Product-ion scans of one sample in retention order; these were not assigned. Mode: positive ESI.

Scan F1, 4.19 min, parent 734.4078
644.0108:100.0
622.0284:35.1
131.0019:29.9
149.0128:10.4
645.0091:8.7
377.0161:8.4
115.0369:7.9
602.0221:5.5
623.0314:5.2
213.1635:4.5
405.1719:4.2
120.0810:3.8
298.1962:2.7
360.2219:2.2

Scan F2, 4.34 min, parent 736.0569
644.0115:100.0
622.0311:52.6
115.0366:25.7
131.0026:16.3
377.0177:14.9
623.0325:13.8
645.0173:12.2
149.0121:9.6
602.0275:5.6
223.0486:5.1

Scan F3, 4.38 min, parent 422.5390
131.0018:100.0
149.0131:54.1
167.0204:19.8
112.9919:14.0
98.9740:12.5
82.9813:12.4
133.0525:8.3
349.9674:8.0
413.9748:7.2

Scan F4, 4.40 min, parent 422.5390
131.0013:100.0
149.0121:38.6
112.9910:24.3
98.9766:24.2
167.0214:19.5
393.9760:17.7
100.9901:12.0
289.9453:9.1
185.0386:8.8
351.9590:8.7
288.9883:8.6
373.9612:8.6
287.9446:8.4
396.9682:8.0

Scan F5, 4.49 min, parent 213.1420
129.0477:100.0
111.0378:85.6
145.0426:32.3
113.0169:28.7
127.0328:25.5
213.1438:19.8
179.1002:17.3
95.0072:16.8
195.1305:12.6
130.0497:11.5
177.0844:9.1
84.9597:7.1
131.0284:7.1
197.1104:6.4
147.0178:5.2
100.0225:5.0
108.0450:4.9
120.0331:4.8
96.0058:4.7
112.0392:4.6
114.0201:4.0
195.1024:3.8

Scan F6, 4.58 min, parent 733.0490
644.0109:100.0
622.0318:50.6
131.0018:12.5
623.0375:12.2
645.0125:11.3
377.0149:11.1
115.0356:11.0
149.0116:10.2
386.0160:5.1
602.0179:4.8
167.0242:4.3

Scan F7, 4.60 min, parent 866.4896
866.4895:100.0
866.2888:0.6

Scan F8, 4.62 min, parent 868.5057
868.5056:100.0
866.4879:0.6

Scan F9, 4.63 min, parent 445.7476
445.7469:100.0
398.3438:16.7
399.3455:5.9
98.0977:2.0
372.7167:1.7
400.3492:1.2
373.2170:1.0
85.0291:0.9
380.3353:0.7
185.0427:0.7
177.0557:0.5

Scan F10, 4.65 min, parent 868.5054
868.5053:100.0

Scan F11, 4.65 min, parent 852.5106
852.5109:100.0
850.4948:2.1

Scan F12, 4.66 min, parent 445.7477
445.7487:100.0
398.3407:23.3
399.3421:6.4
98.0964:5.8
171.0311:4.0

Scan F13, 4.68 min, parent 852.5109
852.5106:100.0
850.4954:0.8

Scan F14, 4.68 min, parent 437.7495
437.7463:100.0
398.3447:45.2
177.0516:42.5

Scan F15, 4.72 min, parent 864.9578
864.9565:100.0
246.1436:39.8
455.2646:39.3
226.1207:38.8

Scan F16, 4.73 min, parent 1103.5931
1103.5925:100.0
1095.0853:5.8
567.3762:5.6
690.3628:5.5
226.9478:5.4

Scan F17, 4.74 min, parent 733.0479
644.0107:100.0
622.0272:30.2
131.0009:21.6
115.0369:11.7
645.0181:10.7
377.0151:8.5
149.0126:7.3
90.9761:5.3
623.0228:5.2
300.9546:3.6

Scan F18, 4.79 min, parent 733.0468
644.0098:100.0
622.0314:61.1
131.0022:27.7
377.0145:25.4
645.0167:21.2
115.0361:16.5
149.0129:16.0
623.0399:12.1
602.0099:9.4
177.0149:5.8

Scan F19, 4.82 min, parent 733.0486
644.0118:100.0
622.0292:34.4
149.0107:11.0
131.0006:9.9
602.0211:9.6
115.0361:9.1
623.0455:6.3
167.0220:5.5
151.0116:5.4
377.0128:4.8
645.0234:4.6

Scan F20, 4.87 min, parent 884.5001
884.5007:100.0
882.5269:7.9
158.9635:2.4
880.5318:2.1

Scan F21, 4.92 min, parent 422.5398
131.0022:100.0
149.0129:53.1
82.9810:26.9
112.9911:25.8
167.0209:16.7
415.9721:9.3
134.9963:8.9
289.9442:8.9
353.9560:8.5
371.9648:8.5
100.9897:8.2
300.9851:7.9
113.9964:7.1
274.9353:7.0
308.9530:6.8
393.9850:6.6

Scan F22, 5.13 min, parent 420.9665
131.0020:100.0
149.0117:44.4
100.9904:19.2
393.9698:12.3
289.9455:11.5
415.9675:10.1
331.9510:9.8
245.9418:9.2
413.9754:8.7
110.0814:8.5

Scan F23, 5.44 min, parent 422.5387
131.0017:100.0
149.0114:27.3
167.0215:19.5
98.9757:11.0
415.9710:10.9
132.0063:10.5
100.9907:9.5
123.0413:8.1
373.9627:6.8
331.9527:6.7

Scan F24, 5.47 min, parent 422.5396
131.0015:100.0
149.0119:24.7
167.0194:17.5
112.9908:14.8
393.9672:9.8
413.9840:9.7
289.9435:8.8
373.9662:7.8
116.9842:6.6
269.9374:5.8

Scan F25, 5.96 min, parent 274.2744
254.2471:100.0
274.2765:66.7
272.2583:20.9
255.2516:14.0
100.0742:10.6
88.0770:8.7
256.2647:8.6
106.0854:8.0
131.0020:6.3
230.2507:5.1

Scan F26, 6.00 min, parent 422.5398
131.0018:100.0
149.0132:26.0
98.9788:21.5
351.9671:16.9
167.0202:10.7
82.9824:10.4
112.9908:10.4
132.0039:10.2
331.2091:9.9

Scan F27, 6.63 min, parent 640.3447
461.2045:100.0
286.9912:62.5
337.2742:56.1
462.2089:22.2
188.0921:21.2
556.3050:19.7
338.2783:15.6
152.0699:11.4
538.2943:9.7
206.1030:6.5
475.2080:6.1
220.0370:5.5
305.0004:5.4
557.3113:5.3
604.3204:5.1
140.0719:4.4
287.9957:3.8
463.2046:3.8
268.9794:3.7
122.0605:3.6
216.9846:3.5
170.0802:3.1

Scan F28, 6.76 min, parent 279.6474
184.0733:100.0
124.9994:70.5
104.1074:43.0
136.9311:37.5
86.0971:36.5
240.0989:33.3
162.9469:31.4
112.9910:27.6
166.0629:17.2
180.9581:16.5
181.0276:14.9
198.9674:14.8
110.9759:13.9
131.0029:12.5
154.9425:11.2
172.9519:9.9
210.9685:9.3
130.0286:7.8
216.9809:7.7
128.9855:7.5
241.1034:7.0
98.9839:6.9

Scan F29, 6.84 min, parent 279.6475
184.0732:100.0
104.1080:42.3
112.9914:37.1
162.9469:30.9
125.0000:28.6
136.9316:27.4
180.9573:27.0
86.0968:17.1
154.9423:15.8
131.0016:15.7
118.9204:13.7
198.9689:12.7
192.9578:12.7
172.9525:11.7
210.9680:9.4
166.0625:8.2
216.9794:7.7
228.9793:7.7
240.0984:6.8
163.0142:6.5
139.0310:5.5
185.0767:5.4

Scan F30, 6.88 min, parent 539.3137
483.2491:100.0
104.1070:33.3
146.9816:19.2
484.2535:14.7
337.2742:12.5
86.0955:5.8
537.3076:5.4
338.2690:2.3
123.1157:2.2
485.2577:2.0
359.2558:1.9
439.2146:1.8
337.2057:1.8
473.1987:1.8
121.1000:1.7
105.1091:1.5
318.9643:1.4
176.9926:1.4
467.2061:1.4

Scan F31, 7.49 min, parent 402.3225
283.2624:100.0
313.2737:19.5
284.2701:17.4
115.9612:15.7
341.2644:11.9
311.2925:11.0
321.2117:9.2
339.2191:9.2
109.1027:7.2
337.2041:6.6
338.2033:6.0
295.1929:5.7
331.2156:5.7
87.0996:5.4
95.0866:5.4
335.1660:5.0
314.2835:4.8
384.3101:4.0

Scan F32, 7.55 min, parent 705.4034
705.4020:100.0
184.0726:19.3
543.3494:5.4
544.3501:1.8
139.0072:1.3
339.2191:1.3

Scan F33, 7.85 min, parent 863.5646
603.5321:100.0
604.5398:46.1
184.0738:38.7
601.5212:7.9
605.5416:7.5
341.3038:6.8
607.4945:6.4
263.2311:6.2
780.5561:5.1
781.5645:5.0
860.5165:4.5
283.0172:4.2
504.3393:3.7

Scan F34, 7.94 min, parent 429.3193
429.3193:100.0
311.2942:14.4
312.2958:2.8
184.0730:2.8

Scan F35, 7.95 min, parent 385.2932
385.2917:100.0
324.3272:17.6
325.3296:3.8
331.2193:3.1

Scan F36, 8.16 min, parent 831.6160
184.0735:100.0
427.3022:27.9
575.5027:22.8
647.4996:12.3
771.4950:9.4
86.0965:7.9
185.0759:7.9
428.3029:7.2
576.5009:6.5
687.6248:5.3
651.4588:5.3
775.4456:5.1
577.5189:4.9
772.4986:4.2
688.6288:4.2
828.5346:4.1
653.4767:4.0
478.3351:3.6
649.4470:3.4
773.4949:3.4
146.9791:3.2
777.4557:3.2

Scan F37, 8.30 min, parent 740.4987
603.5352:100.0
184.0733:85.5
433.2337:45.3
308.2956:32.4
306.2799:31.5
604.5387:22.3
313.2748:11.6
434.2409:10.9
337.2736:10.7
185.0751:9.2
109.1016:6.2
263.2390:5.5
195.0061:5.1
164.0094:4.7
341.3026:4.2
123.1188:4.1
600.5150:4.1
307.2862:4.0
599.4958:4.0
738.5060:3.8
273.1851:3.7
120.9671:3.7

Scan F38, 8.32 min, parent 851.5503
184.0731:100.0
146.9818:29.3
780.5555:26.9
851.5524:24.1
782.5631:23.3
849.5307:20.0
781.5526:16.9
783.5755:16.9
589.4845:16.2
721.4763:14.8
478.3318:14.3
597.4790:14.1
723.4978:13.5
502.3278:13.1
848.5205:10.9
504.3450:9.3
575.5068:8.4
598.4869:8.2
756.5483:7.6
599.4932:6.5
283.0189:6.2
592.2301:6.2

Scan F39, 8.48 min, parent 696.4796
184.0734:100.0
664.4517:16.6
597.4866:15.6
575.5006:13.3
599.4984:11.3
185.0754:7.3
282.2765:7.0
283.2815:6.6
600.5051:6.6
601.5149:6.5
121.1016:5.7
665.4549:5.2
306.2851:4.9
576.5092:4.9
263.2386:4.6
120.9647:4.0
598.4985:4.0
577.5140:4.0
109.1022:3.6
478.3356:3.2
666.4557:3.0
135.1153:2.9

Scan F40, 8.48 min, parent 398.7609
311.2949:100.0
337.2060:31.1
312.2970:25.2
319.1947:17.4
115.9600:10.8
184.0732:10.5
313.2048:8.6
339.2201:7.3
338.2127:7.2
331.2143:7.1
163.0164:5.9
86.0956:5.7
109.1027:5.7
357.2339:5.2
193.0804:4.6
240.1484:4.6
149.0112:4.4

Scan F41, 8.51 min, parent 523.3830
403.2155:100.0
313.2733:80.6
329.1764:42.3
347.1871:41.8
311.1658:30.5
164.9843:27.1
404.2177:25.1
402.2176:19.6
385.2032:17.5
239.2357:16.2
239.0211:15.3
95.0862:14.2
314.2783:13.2
405.2133:12.8
365.1979:11.6
330.1813:11.0
146.9737:10.0
221.0110:8.5
310.1694:7.9
85.1013:7.8
459.2398:7.0
238.0233:6.8

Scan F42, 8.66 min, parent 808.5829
184.0734:100.0
146.9816:37.5
808.5827:25.2
623.5018:17.0
806.5674:16.9
625.5168:12.9
749.5087:12.2
747.4918:11.8
624.5042:7.3
603.5329:6.2
626.5213:6.0
601.5209:5.8
185.0766:5.5
750.5132:5.4
748.4984:5.3
86.0964:3.5
604.5367:3.4
602.5251:3.1
751.4531:2.2
265.2531:1.7
627.4677:1.7
124.9994:1.5

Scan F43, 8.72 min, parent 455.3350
455.3348:100.0
184.0750:4.3
140.0685:2.7

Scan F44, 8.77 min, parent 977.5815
977.5790:100.0
780.5494:8.2
681.3440:4.8
184.0746:4.5
721.4819:3.7
699.3554:3.4
783.5529:2.7
682.3441:2.4
907.5353:2.2
974.5837:2.2
146.9809:2.1
575.4998:2.1
504.3477:1.8
781.5405:1.8

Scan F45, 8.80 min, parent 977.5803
977.5801:100.0
184.0718:5.5
782.5616:4.7
597.4844:3.9
683.3639:3.6
780.5466:3.4
781.5623:3.0
337.2795:2.5
435.2411:2.0
907.5325:1.9
304.2676:1.8
286.9886:1.7
561.3866:1.7
631.4912:1.7

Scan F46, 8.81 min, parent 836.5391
184.0733:100.0
575.5010:50.1
653.4725:31.6
780.5515:25.3
576.5031:24.1
836.5422:21.7
777.4625:19.5
577.5145:16.7
654.4848:14.8
782.5640:14.3
834.5907:12.6
146.9797:10.9
185.0744:10.3
597.4819:9.4
721.4735:9.3
781.5483:8.3
655.4846:7.8
778.4686:7.7
578.5247:6.9
86.0961:4.7
313.2698:4.5
603.5300:4.3

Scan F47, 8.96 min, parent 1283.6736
1283.6788:100.0
780.5499:18.8
782.5700:10.3
781.5610:6.8
597.4838:6.4
808.5831:5.4
806.5694:4.8
818.5391:4.4
140.0683:4.0

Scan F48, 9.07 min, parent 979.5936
979.5941:100.0
683.3631:3.6
976.5573:2.1
975.5582:1.8
977.5544:1.4
184.0730:1.3
780.5459:1.3
782.5643:1.2
699.3544:1.1
684.3630:0.9
685.3519:0.8
146.9806:0.8
502.3298:0.8
783.5730:0.8
597.4885:0.7
721.4786:0.6
308.2915:0.6
781.5577:0.6
306.2761:0.5
347.1013:0.5

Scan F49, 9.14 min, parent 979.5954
979.5959:100.0
977.5788:5.8
184.0724:5.6
683.3637:3.8
781.5645:3.2
699.3534:2.8
782.5688:2.6
780.5460:2.4
597.4914:2.2
86.0981:1.9
721.4844:1.9
573.4863:1.7
599.5254:1.5
684.3656:1.5
783.5695:1.4

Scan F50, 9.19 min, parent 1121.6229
1121.6228:100.0
571.3978:9.9
762.5042:5.5
572.3998:5.0
760.4810:4.6
763.5518:4.4
780.5678:4.2
843.3994:4.1
764.5491:3.5
782.5756:3.2
184.0742:2.8
369.3502:2.3
783.5671:2.2
809.5969:2.1

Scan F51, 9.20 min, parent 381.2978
381.2955:100.0
323.2277:14.4
379.1697:11.2
105.0708:10.5
193.0832:5.9
359.2405:5.5
95.0855:5.0
235.0962:4.8
211.0913:4.7
257.1583:4.7
307.1519:4.7
131.0023:4.6
129.0457:4.5
360.2527:4.5

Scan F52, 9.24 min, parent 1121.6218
1121.6230:100.0
820.5482:2.4
843.3879:2.3
821.5474:1.9
780.5440:1.6
782.5724:1.2
749.5035:1.2
335.2625:1.1
808.5872:1.1

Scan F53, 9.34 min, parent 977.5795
977.5815:100.0
184.0725:8.4
782.5735:7.6
683.3616:6.5
573.4966:4.8
808.5779:4.3
782.5179:4.1
146.9819:4.0
286.9868:3.7
780.5538:3.6

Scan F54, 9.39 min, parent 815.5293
815.5286:100.0
184.0736:65.2
635.4651:44.0
759.4528:20.6
637.4784:12.4
636.4670:10.5
519.2927:9.3
761.4735:9.1
537.3043:7.7
760.4592:7.3
185.0769:5.7
146.9813:4.8
124.9999:3.4
638.4778:3.0
520.2968:3.0
186.0795:2.2
86.0972:2.1
812.5345:1.5
521.3022:1.5
780.5513:1.4
164.0058:1.2
812.6155:1.2

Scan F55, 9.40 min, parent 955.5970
955.5967:100.0
184.0723:5.6
337.2750:4.6
613.4811:4.6
699.3603:2.7
277.2153:2.6
659.3594:1.8
614.4924:1.7
351.2562:1.5
808.5800:1.5
815.5186:1.3
952.5671:1.3
818.5342:1.2
819.5330:1.2
820.5366:1.1
161.1313:1.0

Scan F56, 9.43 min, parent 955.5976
955.5981:100.0
613.4841:11.1
277.2165:8.9
184.0726:7.8
337.2742:5.0
953.5951:4.2
304.2599:2.7
614.4924:2.7
185.0754:2.6
699.3439:2.5
793.5640:2.3
305.9830:2.3
587.5537:2.0
780.5794:2.0
351.2536:1.9
782.5711:1.9

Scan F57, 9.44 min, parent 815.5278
815.5288:100.0
184.0734:64.3
635.4637:20.0
521.3086:10.0
759.4554:7.5
185.0777:6.8
637.4866:6.2
636.4664:4.8
813.4997:3.6
146.9803:3.6
760.4583:3.3
535.2866:2.8
761.4715:2.6
519.2897:2.4
522.3125:2.2
812.5964:1.9
181.0843:1.7
537.2977:1.6
86.0965:1.6
813.6024:1.6
536.2933:1.3
123.0420:1.3

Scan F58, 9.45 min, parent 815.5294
815.5270:100.0
184.0735:32.5
635.4645:9.6
535.2866:6.7
521.3087:5.8
759.4554:3.3
536.2894:2.8
185.0754:2.2
519.2974:2.1
636.4635:2.0
637.4780:1.5
522.3132:1.4
761.4792:1.1
537.2924:1.0
631.5659:1.0
760.4614:0.9
812.5234:0.9
812.5976:0.9
146.9814:0.9
337.2750:0.9
164.0083:0.9
796.5334:0.8

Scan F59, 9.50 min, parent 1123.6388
1123.6388:100.0
845.4061:1.9
843.4047:1.6
808.5883:1.4
844.4030:1.2
846.4103:1.0
780.5535:0.9
749.5089:0.7
598.5020:0.7

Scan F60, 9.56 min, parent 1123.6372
1123.6387:100.0
843.4006:1.9
845.4153:1.3
617.5157:0.7
351.2530:0.7
844.4122:0.6
846.4221:0.6
808.5722:0.5

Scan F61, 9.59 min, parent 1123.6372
1123.6396:100.0
959.5728:7.0
808.5850:5.0
843.4164:4.4
960.5775:4.2
783.5873:2.5
337.2802:2.4

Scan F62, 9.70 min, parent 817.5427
817.5427:100.0
184.0735:13.6
521.3087:10.8
537.3024:5.3
522.3137:2.4
538.3096:2.3
635.4631:2.1
185.0783:1.5
639.4989:1.5
759.4555:1.3
763.4847:1.2
815.5401:1.0
337.2747:1.0
636.4644:0.8
814.5253:0.7
261.2208:0.6
637.4788:0.6
655.4971:0.6
499.3284:0.5

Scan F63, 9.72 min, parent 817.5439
817.5423:100.0
184.0731:28.6
537.3041:7.7
521.3088:7.5
637.4846:3.1
538.3080:3.1
639.4987:2.7
146.9820:1.7
185.0764:1.6
815.5217:1.6
522.3158:1.5
761.4711:1.3
763.4891:1.3
814.5406:1.2
759.4492:1.1
635.4722:1.0
636.4714:1.0
263.2351:0.9
814.4681:0.8
815.4343:0.8
640.4990:0.7
86.0966:0.7

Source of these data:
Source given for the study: food metagenome
Mass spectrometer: maXis
Preparation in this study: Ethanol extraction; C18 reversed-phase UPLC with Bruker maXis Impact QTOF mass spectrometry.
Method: C18 RP-UPLC, Bruker maXis Impact QTOF
Material: food
Extract: ethanol
Data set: ONR - Human Diet - QTOF
Tags: food
